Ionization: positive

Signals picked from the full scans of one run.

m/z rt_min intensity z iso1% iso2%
319.283 13.12 9.1e0 - - -
350.334 13.12 8.1e0 - - -
184.990 13.13 4.5e1 - - -
339.290 13.13 1.2e1 - - -
114.018 13.13 8.6e0 - - -
117.960 13.13 8.2e0 - - -
526.431 13.14 3.0e1 - - -
112.520 13.14 3.0e1 - - -
145.956 13.14 1.6e1 - - -
154.972 13.15 1.7e1 - - -
509.401 13.15 9.8e0 - - -
143.966 13.16 5.1e1 - - -
263.239 13.16 3.5e1 - - -
182.966 13.16 2.8e1 - - -
489.165 13.16 1.9e1 - - -
487.358 13.16 1.3e1 - - -
125.965 13.16 8.8e0 - - -
139.994 13.17 5.8e1 - - -
138.988 13.17 9.1e0 - - -
101.013 13.17 7.9e0 - - -
491.184 13.18 3.7e1 - - -
527.429 13.18 1.4e1 - - -
269.982 13.18 1.1e1 - - -
110.020 13.20 2.0e1 - - -
570.468 13.20 1.6e1 - - -
313.920 13.20 9.1e0 - - -
457.236 13.21 2.8e1 - - -
526.442 13.23 2.5e1 - - -
165.991 13.23 1.9e1 - - -
398.332 13.23 1.0e1 - - -
184.993 13.23 3.8e1 - - -
491.283 13.23 3.6e1 - - -
100.014 13.23 2.0e1 - - -
245.240 13.23 1.0e1 - - -
435.258 13.24 4.2e1 - - -
291.618 13.24 1.9e1 - - -
473.271 13.26 3.5e1 - - -
536.191 13.26 2.7e1 - - -
102.096 13.26 8.1e0 - - -
448.259 13.27 4.3e1 - - -
113.971 13.27 1.7e1 - - -
140.999 13.28 2.8e1 - - -
509.302 13.28 2.5e1 - - -
155.005 13.28 2.3e1 - - -
263.241 13.28 1.8e1 - - -
571.194 13.28 8.1e0 - - -
580.216 13.28 1.3e1 - - -
270.104 13.29 5.7e1 2 38 -
711.206 13.29 1.7e1 - - -
1022.480 13.29 1.1e1 - - -
185.989 13.29 8.1e0 - - -
290.621 13.30 4.4e1 - - -
541.193 13.30 4.4e1 - - -
578.197 13.30 3.4e1 - - -
112.520 13.30 2.6e1 - - -
917.524 13.31 3.8e1 1 58 -
137.974 13.31 1.5e1 - - -
506.263 13.32 2.6e1 - - -
482.413 13.33 3.0e1 - - -
113.965 13.33 2.0e1 - - -
974.447 13.33 8.1e0 - - -
184.992 13.34 4.5e1 - - -
457.250 13.34 1.8e1 - - -
149.022 13.34 1.1e1 - - -
245.229 13.34 9.1e0 - - -
269.184 13.34 9.1e0 - - -
435.256 13.34 3.9e1 - - -
484.284 13.34 3.0e1 - - -
300.992 13.34 1.5e1 - - -
145.961 13.35 2.3e1 - - -
102.092 13.35 1.3e1 - - -
336.335 13.37 2.5e1 - - -
291.614 13.37 2.3e1 - - -
223.999 13.37 1.6e1 - - -
467.282 13.37 1.5e1 - - -
685.123 13.37 1.3e1 - - -
111.122 13.38 1.1e1 - - -
917.508 13.39 3.0e1 - - -
182.975 13.39 2.7e1 - - -
491.283 13.39 3.9e1 - - -
270.101 13.40 5.9e1 - - -
290.614 13.40 3.9e1 - - -
271.098 13.40 2.7e1 - - -
512.231 13.40 1.4e1 - - -
155.009 13.40 1.3e1 - - -
101.013 13.40 8.1e0 - - -
578.202 13.41 3.2e1 - - -
117.962 13.41 9.1e0 - - -
302.986 13.42 5.1e1 - - -
271.104 13.42 2.9e1 - - -
115.968 13.44 3.0e1 - - -
101.071 13.44 1.5e1 - - -
101.510 13.44 8.1e0 - - -
448.261 13.45 4.6e1 - - -
141.969 13.45 4.1e1 - - -
113.017 13.45 2.4e1 - - -
531.272 13.45 8.1e0 - - -
540.198 13.46 3.5e1 - - -
443.343 13.46 2.5e1 - - -
144.990 13.46 1.1e1 - - -
244.888 13.46 8.1e0 - - -
541.196 13.47 4.8e1 - - -
917.524 13.47 2.9e1 - - -
144.983 13.47 1.0e1 - - -
243.893 13.49 2.4e1 - - -
473.264 13.49 1.9e1 - - -
245.232 13.49 9.8e0 - - -
114.018 13.49 8.6e0 - - -
113.021 13.50 2.5e1 - - -
245.881 13.50 1.9e1 - - -
101.513 13.50 9.1e0 - - -
290.616 13.51 4.3e1 - - -
110.022 13.51 2.3e1 - - -
165.994 13.51 1.7e1 - - -
506.257 13.51 1.7e1 - - -
182.973 13.52 3.6e1 - - -
113.966 13.52 1.9e1 - - -
711.211 13.52 1.0e1 - - -
579.215 13.52 9.1e0 - - -
101.075 13.53 1.9e1 - - -
142.996 13.53 1.9e1 - - -
256.920 13.53 1.0e1 - - -
263.241 13.54 3.4e1 - - -
140.964 13.54 1.3e1 - - -
973.421 13.54 1.2e1 - - -
685.154 13.55 1.0e1 - - -
111.525 13.55 4.4e1 - - -
313.270 13.55 2.0e1 - - -
538.200 13.55 1.0e1 - - -
291.611 13.57 1.3e1 - - -
291.116 13.58 1.0e1 - - -
112.523 13.59 2.6e1 - - -
491.173 13.59 2.1e1 - - -
114.021 13.59 8.1e0 - - -
263.244 13.60 2.8e1 - - -
113.970 13.61 1.6e1 - - -
102.133 13.62 9.1e0 - - -
302.982 13.63 4.7e1 - - -
271.099 13.63 2.7e1 - - -
467.282 13.63 1.4e1 - - -
917.506 13.64 2.1e1 - - -
158.965 13.64 1.2e1 - - -
101.513 13.64 1.1e1 - - -
165.987 13.65 1.3e1 - - -
241.880 13.65 1.1e1 - - -
711.189 13.65 1.0e1 - - -
271.608 13.66 8.1e0 - - -
448.258 13.67 3.0e1 - - -
304.981 13.67 2.2e1 - - -
536.187 13.67 1.4e1 - - -
270.102 13.68 4.5e1 - - -
399.395 13.68 1.0e1 - - -
639.127 13.69 2.0e1 - - -
125.970 13.69 1.0e1 - - -
466.266 13.70 3.5e1 - - -
290.621 13.70 3.2e1 - - -
245.886 13.70 1.4e1 - - -
607.262 13.70 1.4e1 - - -
512.432 13.70 1.3e1 - - -
101.013 13.70 9.1e0 - - -
484.276 13.71 1.5e1 - - -
156.991 13.71 1.0e1 - - -
917.537 13.72 1.1e1 - - -
417.252 13.72 5.7e1 - - -
182.972 13.72 2.9e1 - - -
256.927 13.72 1.1e1 - - -
100.963 13.73 8.0e0 - - -
100.015 13.74 1.6e1 - - -
580.227 13.74 1.3e1 - - -
128.958 13.75 8.1e0 - - -
457.243 13.76 1.4e1 - - -
286.902 13.76 1.2e1 - - -
101.014 13.77 1.0e1 - - -
137.971 13.77 1.0e1 - - -
280.268 13.77 4.2e1 - - -
110.022 13.77 2.3e1 - - -
101.508 13.77 1.1e1 - - -
337.284 13.78 4.5e1 - - -
114.017 13.79 8.1e0 - - -
263.244 13.80 3.0e1 - - -
117.967 13.80 1.3e1 - - -
385.296 13.80 1.0e1 - - -
101.968 13.80 8.1e0 - - -
223.992 13.81 2.7e1 - - -
313.917 13.81 9.1e0 - - -
243.893 13.82 3.3e1 - - -
182.972 13.82 3.2e1 - - -
790.588 13.82 1.4e1 - - -
113.018 13.83 3.0e1 - - -
364.351 13.83 1.6e1 - - -
281.272 13.83 8.1e0 - - -
142.994 13.83 1.8e1 - - -
182.967 13.85 4.2e1 - - -
115.973 13.86 2.1e1 - - -
141.962 13.89 3.3e1 - - -
417.245 13.91 3.9e1 - - -
493.168 13.91 9.1e0 - - -
186.985 13.93 3.2e1 - - -
100.013 13.93 2.4e1 - - -
100.959 13.93 9.1e0 - - -
102.092 13.93 8.1e0 - - -
145.959 13.94 2.2e1 - - -
114.017 13.94 1.0e1 - - -
141.003 13.94 3.8e1 - - -
284.912 13.94 2.1e1 - - -
115.969 13.95 2.3e1 - - -
165.990 13.95 1.6e1 - - -
614.486 13.96 1.4e1 - - -
243.891 13.97 4.2e1 - - -
100.017 13.97 1.8e1 - - -
570.462 13.97 1.7e1 - - -
125.970 13.97 8.1e0 - - -
223.997 13.98 2.6e1 - - -
575.405 13.98 1.4e1 - - -
422.382 13.98 1.2e1 - - -
178.994 13.98 7.6e0 - - -
143.965 13.99 5.8e1 - - -
146.987 14.00 1.1e1 - - -
158.963 14.01 1.2e1 - - -
337.277 14.02 2.6e1 - - -
186.990 14.02 2.2e1 - - -
312.273 14.03 2.6e1 - - -
269.098 14.03 1.0e1 - - -
291.113 14.03 9.1e0 - - -
184.991 14.04 5.1e1 - - -
100.015 14.04 1.7e1 - - -
102.128 14.04 1.0e1 - - -
141.981 14.05 4.2e1 - - -
241.892 14.06 1.5e1 - - -
487.346 14.07 1.1e1 - - -
271.097 14.08 5.0e1 - - -
143.967 14.08 5.0e1 - - -
417.253 14.08 3.1e1 - - -
613.229 14.08 1.4e1 - - -
101.010 14.08 1.2e1 - - -
536.186 14.09 1.7e1 - - -
543.200 14.09 1.1e1 - - -
270.609 14.10 2.8e1 - - -
966.534 14.10 2.6e1 - - -
337.283 14.10 2.7e1 - - -
302.981 14.10 2.2e1 - - -
333.165 14.10 1.9e1 - - -
113.967 14.10 1.4e1 - - -
101.513 14.10 1.0e1 - - -
337.154 14.11 3.9e1 - - -
336.169 14.11 2.3e1 - - -
137.972 14.11 1.0e1 - - -
643.109 14.11 9.1e0 - - -
284.920 14.12 1.5e1 - - -
687.133 14.12 1.5e1 - - -
580.212 14.12 9.1e0 - - -
102.130 14.12 8.1e0 - - -
1019.455 14.12 8.1e0 - - -
117.965 14.12 8.1e0 - - -
966.544 14.13 2.8e1 - - -
141.000 14.13 2.7e1 - - -
685.131 14.13 1.7e1 - - -
223.994 14.14 2.4e1 - - -
511.236 14.14 2.1e1 - - -
291.123 14.15 1.2e1 - - -
397.396 14.15 9.1e0 - - -
965.546 14.16 5.1e1 - - -
452.397 14.16 3.1e1 - - -
578.199 14.16 2.8e1 1 36 -
391.236 14.16 1.3e1 - - -
622.643 14.16 8.1e0 - - -
639.127 14.16 2.6e1 - - -
145.961 14.16 2.1e1 - - -
101.071 14.17 2.2e1 - - -
502.222 14.17 1.7e1 - - -
165.994 14.17 1.5e1 - - -
532.399 14.17 1.0e1 - - -
270.600 14.18 3.0e1 - - -
1021.454 14.18 2.5e1 1 48 -
484.282 14.18 1.8e1 - - -
506.264 14.19 3.1e1 - - -
711.476 14.20 1.6e1 - - -
641.119 14.20 1.5e1 - - -
987.513 14.20 1.4e1 - - -
101.012 14.20 8.7e0 - - -
312.271 14.21 3.6e1 - - -
142.992 14.21 2.0e1 - - -
1024.463 14.21 1.2e1 - - -
101.075 14.21 2.7e1 - - -
570.460 14.21 1.8e1 - - -
579.198 14.21 1.5e1 - - -
733.460 14.22 1.6e1 - - -
614.524 14.22 1.5e1 - - -
182.968 14.23 3.2e1 - - -
531.412 14.23 2.6e1 - - -
544.195 14.23 8.1e0 - - -
113.971 14.24 1.2e1 - - -
101.514 14.24 8.1e0 - - -
302.984 14.25 3.8e1 - - -
484.267 14.25 1.6e1 - - -
482.431 14.25 1.1e1 - - -
182.200 14.25 1.0e1 - - -
467.277 14.26 5.3e1 - - -
271.101 14.26 4.8e1 - - -
141.990 14.26 2.9e1 - - -
140.996 14.26 2.9e1 - - -
487.361 14.26 2.0e1 - - -
680.135 14.26 8.2e0 - - -
113.017 14.27 2.6e1 - - -
512.733 14.27 1.0e1 - - -
540.206 14.28 4.1e1 - - -
302.988 14.28 3.8e1 - - -
485.296 14.28 3.2e1 - - -
141.960 14.28 2.1e1 - - -
102.132 14.28 1.1e1 - - -
469.112 14.28 8.1e0 - - -
141.000 14.31 3.1e1 - - -
543.203 14.31 2.5e1 - - -
144.987 14.31 1.5e1 - - -
158.965 14.31 9.1e0 - - -
245.888 14.32 2.2e1 - - -
284.920 14.32 2.0e1 - - -
503.235 14.32 1.1e1 - - -
101.509 14.32 1.1e1 - - -
504.448 14.32 8.1e0 - - -
182.971 14.33 3.3e1 - - -
243.895 14.33 3.2e1 - - -
223.996 14.33 2.6e1 - - -
302.982 14.34 5.7e1 - - -
449.272 14.34 5.4e1 - - -
542.212 14.34 3.5e1 - - -
443.343 14.35 2.5e1 - - -
687.118 14.35 1.6e1 - - -
399.305 14.35 1.4e1 - - -
520.495 14.35 9.1e0 - - -
508.274 14.36 1.9e1 - - -
355.279 14.36 1.0e1 - - -
270.603 14.37 2.8e1 - - -
417.253 14.37 2.4e1 - - -
578.198 14.37 2.2e1 - - -
502.227 14.37 1.6e1 - - -
1025.491 14.37 1.5e1 - - -
272.097 14.37 1.5e1 - - -
1023.462 14.38 2.9e1 - - -
967.552 14.38 3.6e1 - - -
291.616 14.38 3.2e1 - - -
114.017 14.38 9.4e0 - - -
507.281 14.39 4.4e1 - - -
966.550 14.39 1.7e1 - - -
145.960 14.40 2.6e1 - - -
115.969 14.40 2.5e1 - - -
422.390 14.40 2.5e1 - - -
540.207 14.41 4.0e1 - - -
182.968 14.41 3.3e1 - - -
485.288 14.42 5.6e1 - - -
141.964 14.42 2.5e1 - - -
580.222 14.42 1.6e1 - - -
478.448 14.42 8.1e0 - - -
103.963 14.42 8.1e0 - - -
113.020 14.43 3.9e1 - - -
466.434 14.43 2.0e1 - - -
966.535 14.43 1.4e1 - - -
433.240 14.43 1.1e1 - - -
302.988 14.43 5.6e1 - - -
312.271 14.43 3.0e1 - - -
485.296 14.44 5.3e1 - - -
543.204 14.44 3.9e1 - - -
968.554 14.45 2.2e1 1 68 -
292.119 14.45 9.1e0 - - -
186.985 14.46 2.7e1 - - -
367.194 14.46 2.5e1 - - -
300.979 14.46 1.3e1 - - -
271.606 14.46 1.2e1 - - -
304.985 14.47 2.1e1 - - -
969.582 14.47 2.1e1 - - -
511.233 14.47 1.8e1 - - -
315.284 14.47 1.2e1 - - -
378.368 14.47 1.1e1 - - -
286.917 14.47 1.1e1 - - -
101.009 14.47 1.1e1 - - -
377.327 14.47 9.1e0 - - -
101.078 14.48 1.9e1 - - -
138.981 14.48 1.2e1 - - -
184.992 14.49 5.7e1 - - -
578.205 14.49 2.2e1 - - -
538.200 14.49 1.3e1 - - -
503.232 14.49 9.1e0 - - -
241.890 14.49 1.6e1 - - -
101.511 14.49 1.3e1 - - -
686.139 14.49 1.1e1 - - -
648.643 14.49 8.1e0 - - -
540.200 14.50 3.5e1 - - -
508.274 14.50 2.2e1 - - -
314.281 14.51 5.7e1 - - -
271.105 14.51 4.4e1 - - -
100.012 14.51 1.5e1 - - -
620.627 14.51 1.4e1 - - -
143.962 14.52 3.7e1 - - -
967.552 14.52 3.6e1 - - -
542.208 14.52 3.0e1 - - -
352.330 14.52 1.2e1 - - -
504.449 14.52 1.1e1 - - -
110.021 14.53 1.8e1 - - -
580.205 14.53 1.8e1 - - -
715.202 14.53 1.0e1 - - -
